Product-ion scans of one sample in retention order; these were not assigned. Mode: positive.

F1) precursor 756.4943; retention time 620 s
[756.493, 100], [184.074, 5], [733.492, 5], [533.328, 3], [734.497, 3], [200.122, 2]

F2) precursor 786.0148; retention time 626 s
[786.016, 100], [184.073, 13], [762.501, 4], [284.816, 4]

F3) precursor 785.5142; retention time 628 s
[785.515, 100], [184.074, 7], [763.003, 3], [763.510, 3], [417.244, 2], [762.503, 2], [87.045, 2], [591.372, 2], [707.449, 2], [359.207, 2], [475.286, 2], [765.498, 2], [533.327, 2]

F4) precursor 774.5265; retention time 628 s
[774.524, 100], [475.292, 20], [101.098, 15], [533.326, 15], [87.046, 14], [495.293, 14], [707.458, 14], [417.245, 13], [649.424, 13], [519.295, 13], [591.385, 13], [157.122, 11], [359.203, 11], [200.125, 10], [520.296, 8], [765.499, 8]

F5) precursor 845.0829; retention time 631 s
[845.085, 100], [843.569, 6], [843.517, 3], [679.471, 2], [447.293, 1], [505.333, 1]

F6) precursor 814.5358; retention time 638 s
[814.536, 100], [417.244, 4], [591.376, 3], [792.028, 3], [200.121, 2], [533.328, 2], [791.537, 2], [649.419, 2], [475.293, 1], [792.552, 1], [765.499, 1], [707.448, 1]

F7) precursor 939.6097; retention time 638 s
[939.605, 100], [683.363, 5], [338.278, 2]

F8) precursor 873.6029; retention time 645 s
[873.604, 100], [680.467, 2], [853.594, 2], [563.378, 2], [679.450, 2], [505.335, 2], [447.293, 2], [621.421, 2], [157.105, 2], [795.545, 1], [117.094, 1], [448.305, 1], [175.127, 1]

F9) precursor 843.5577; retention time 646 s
[843.556, 100], [820.549, 3], [591.366, 3], [359.205, 3], [200.122, 2], [649.409, 2], [823.552, 2], [841.068, 2], [766.501, 2], [708.462, 2], [821.564, 2], [475.287, 2]

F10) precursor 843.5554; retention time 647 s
[843.556, 100], [475.290, 3], [821.062, 2], [533.326, 2], [765.498, 2], [823.542, 2], [649.416, 2], [417.251, 2], [200.121, 1], [592.390, 1], [87.043, 1], [650.417, 1], [708.479, 1]

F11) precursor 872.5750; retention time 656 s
[872.578, 100], [649.407, 3], [591.370, 3], [533.326, 3], [184.073, 2], [417.249, 2], [707.471, 2], [870.611, 2], [534.331, 2], [200.124, 2], [475.279, 2]

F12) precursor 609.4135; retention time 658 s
[609.413, 100], [607.528, 10], [282.316, 10], [280.254, 6], [283.319, 5], [310.313, 5], [563.546, 4], [282.282, 4]

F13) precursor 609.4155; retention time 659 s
[609.413, 100], [282.317, 6], [283.318, 6], [607.528, 5], [563.387, 4], [520.591, 4]

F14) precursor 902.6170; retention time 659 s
[902.625, 100], [447.290, 4], [505.337, 3], [175.133, 2], [157.106, 2], [679.466, 2], [737.498, 2], [186.127, 2], [563.388, 2]

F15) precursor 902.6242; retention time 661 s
[902.625, 100], [447.301, 2], [389.252, 2], [186.123, 2], [563.385, 2], [505.346, 2], [853.592, 2], [157.120, 2], [900.135, 1]

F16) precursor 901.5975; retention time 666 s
[901.600, 100], [87.044, 5], [765.504, 4], [899.632, 3], [649.419, 3], [475.299, 3], [591.364, 2], [823.544, 2], [899.114, 2], [476.291, 2]

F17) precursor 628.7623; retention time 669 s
[628.759, 100], [457.198, 9], [505.335, 6], [625.288, 6], [625.893, 5], [513.257, 5]

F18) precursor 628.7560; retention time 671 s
[628.760, 100], [625.306, 8], [625.385, 4]

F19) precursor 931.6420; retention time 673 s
[931.645, 100], [157.119, 3], [929.654, 2], [737.492, 2], [117.089, 2], [679.456, 2]

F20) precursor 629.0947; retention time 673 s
[629.095, 100], [626.300, 3], [621.419, 2], [627.419, 2]

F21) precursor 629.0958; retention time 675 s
[629.093, 100], [389.251, 2], [244.169, 2], [505.333, 2]

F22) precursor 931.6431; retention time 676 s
[931.640, 100], [603.534, 3], [87.045, 3], [563.378, 3], [417.254, 2], [533.332, 2], [737.524, 2], [157.109, 2]

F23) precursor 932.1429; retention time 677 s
[930.618, 100], [932.146, 80]

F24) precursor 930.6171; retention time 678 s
[930.619, 100], [765.505, 4], [533.328, 2], [928.640, 2], [707.456, 2], [591.372, 2], [475.291, 2], [928.144, 2], [881.588, 2], [649.413, 2], [563.375, 2], [99.081, 2], [417.256, 2], [928.074, 2], [229.137, 2], [679.455, 2], [101.097, 1]

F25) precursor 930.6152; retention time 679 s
[930.618, 100], [928.143, 3], [765.494, 3], [533.335, 2], [928.662, 2], [707.463, 2], [447.292, 2], [591.376, 2], [157.122, 2], [908.121, 2], [649.409, 2], [258.166, 2], [200.119, 1], [881.579, 1], [417.243, 1]

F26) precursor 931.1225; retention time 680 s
[931.123, 100], [649.419, 4], [765.501, 3], [707.457, 3], [475.285, 2], [591.372, 2], [823.530, 2], [928.128, 2], [708.466, 2], [928.646, 2], [534.347, 1], [417.245, 1], [200.117, 1], [117.094, 1], [592.386, 1], [766.519, 1], [603.546, 1], [650.433, 1]

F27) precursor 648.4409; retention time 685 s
[648.443, 100], [467.307, 4], [409.267, 4]

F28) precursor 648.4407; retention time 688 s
[648.443, 100], [632.431, 2], [380.243, 2], [505.340, 2], [632.099, 2], [409.262, 1], [447.295, 1], [623.440, 1], [525.347, 1], [467.820, 1], [563.377, 1]

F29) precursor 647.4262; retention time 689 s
[647.425, 100], [632.430, 9], [505.340, 9], [496.325, 8], [438.289, 7], [467.317, 6], [632.080, 6], [438.808, 6], [380.253, 5], [175.132, 5]

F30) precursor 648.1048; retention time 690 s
[648.106, 100], [409.273, 3], [632.424, 3], [389.253, 2], [563.377, 2], [447.296, 2], [448.301, 1], [438.288, 1], [313.207, 1]

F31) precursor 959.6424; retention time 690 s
[959.640, 100], [601.518, 4], [603.542, 4], [957.171, 3], [417.253, 3], [475.288, 2], [591.386, 2]

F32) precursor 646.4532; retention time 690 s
[409.263, 100], [438.291, 85], [621.424, 81], [632.088, 70], [632.753, 64], [175.130, 62], [633.100, 62], [117.092, 52], [496.338, 52]

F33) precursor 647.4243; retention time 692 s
[647.421, 100], [632.084, 7], [389.256, 6], [632.757, 6], [467.304, 5]

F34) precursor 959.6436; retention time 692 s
[959.642, 100], [603.533, 4], [591.383, 3], [765.503, 3], [649.417, 3], [99.080, 3], [957.172, 2]

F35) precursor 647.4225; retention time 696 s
[647.424, 100], [647.761, 83]

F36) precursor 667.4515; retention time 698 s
[667.789, 100], [667.454, 69], [667.404, 67], [666.769, 40], [667.109, 32], [667.536, 6]

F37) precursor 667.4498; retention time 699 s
[667.453, 100], [651.440, 3]

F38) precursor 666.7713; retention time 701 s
[666.771, 100], [652.106, 8], [510.569, 5], [389.251, 5], [663.766, 5], [467.298, 5], [663.464, 4]

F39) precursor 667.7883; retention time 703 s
[667.787, 100], [409.264, 3], [651.437, 2], [651.755, 2], [380.241, 1], [652.108, 1], [496.331, 1]

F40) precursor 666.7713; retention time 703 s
[666.771, 100], [651.438, 10], [389.253, 6], [651.790, 5], [621.417, 4], [663.627, 4]

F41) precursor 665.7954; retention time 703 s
[651.438, 100], [651.762, 58], [510.338, 56], [380.751, 48], [563.375, 48], [157.102, 45]

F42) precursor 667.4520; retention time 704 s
[667.454, 100], [652.101, 2], [651.770, 2], [409.773, 1], [439.288, 1], [117.092, 1], [438.783, 1], [447.299, 1], [283.268, 1]

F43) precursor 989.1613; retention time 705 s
[989.164, 100], [902.115, 4]

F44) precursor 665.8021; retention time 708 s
[551.332, 100], [495.273, 73], [438.292, 64], [496.264, 61], [662.764, 55], [552.332, 52], [117.090, 50], [505.340, 48], [409.268, 46], [663.461, 45], [389.247, 43], [496.337, 42], [651.431, 41], [554.868, 41]

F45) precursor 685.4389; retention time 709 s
[685.438, 100], [683.438, 1]

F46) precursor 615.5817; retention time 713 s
[615.581, 100]

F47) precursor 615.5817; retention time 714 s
[615.582, 100], [615.449, 3], [615.419, 3]

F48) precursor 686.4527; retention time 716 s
[686.451, 100], [670.781, 7], [671.122, 4], [101.096, 4], [475.288, 3], [671.441, 3], [423.262, 2], [683.426, 2]

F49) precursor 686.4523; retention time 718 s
[686.452, 100], [670.782, 6], [671.112, 5], [671.439, 3], [423.260, 3], [475.289, 2], [496.324, 2], [684.436, 2]

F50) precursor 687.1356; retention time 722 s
[687.136, 100], [685.438, 17], [671.124, 3], [685.380, 3], [671.453, 2], [438.795, 2], [679.465, 2], [496.333, 1], [684.946, 1], [186.126, 1], [157.108, 1]

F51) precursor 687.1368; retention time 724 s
[687.137, 100], [685.437, 9], [438.290, 2]

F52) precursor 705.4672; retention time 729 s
[705.466, 100], [690.127, 14], [690.462, 9], [690.788, 7]

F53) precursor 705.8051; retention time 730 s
[705.801, 100], [690.127, 8], [690.465, 8], [690.793, 4]

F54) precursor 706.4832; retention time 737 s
[706.484, 100], [690.796, 5], [690.129, 3]

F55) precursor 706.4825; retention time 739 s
[706.483, 100], [706.148, 88], [706.819, 66], [705.801, 35], [705.465, 28]

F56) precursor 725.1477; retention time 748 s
[725.149, 100], [706.152, 9], [686.439, 8], [685.440, 8], [709.472, 6], [706.817, 6], [706.493, 5]

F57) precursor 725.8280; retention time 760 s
[725.830, 100], [685.442, 9], [686.444, 4]

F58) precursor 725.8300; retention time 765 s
[725.831, 100], [685.441, 4]

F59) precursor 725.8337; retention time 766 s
[725.831, 100], [685.436, 5], [686.437, 3], [447.292, 3]

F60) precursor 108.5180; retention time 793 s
[97.009, 100], [57.937, 91], [102.956, 35], [88.005, 33], [99.948, 31]

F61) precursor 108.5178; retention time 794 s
[97.010, 100], [57.938, 60], [99.948, 60], [101.948, 47], [90.947, 38], [106.015, 29], [88.005, 28], [92.947, 20], [74.939, 18], [72.936, 17], [96.011, 16]

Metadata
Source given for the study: food metagenome
Mass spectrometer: maXis
Study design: Untargeted LC-MS/MS foodomics survey of many different foods (plants, meats, fish, teas, nuts) extracted with ethanol. Each sample is a different food item, so the design is a catalogue of food types rather than an intervention.
Material: carrot top greens, garden
Setting: food
Method: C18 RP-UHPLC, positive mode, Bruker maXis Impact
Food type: Carrot_greens
Extract: ethanol
Study: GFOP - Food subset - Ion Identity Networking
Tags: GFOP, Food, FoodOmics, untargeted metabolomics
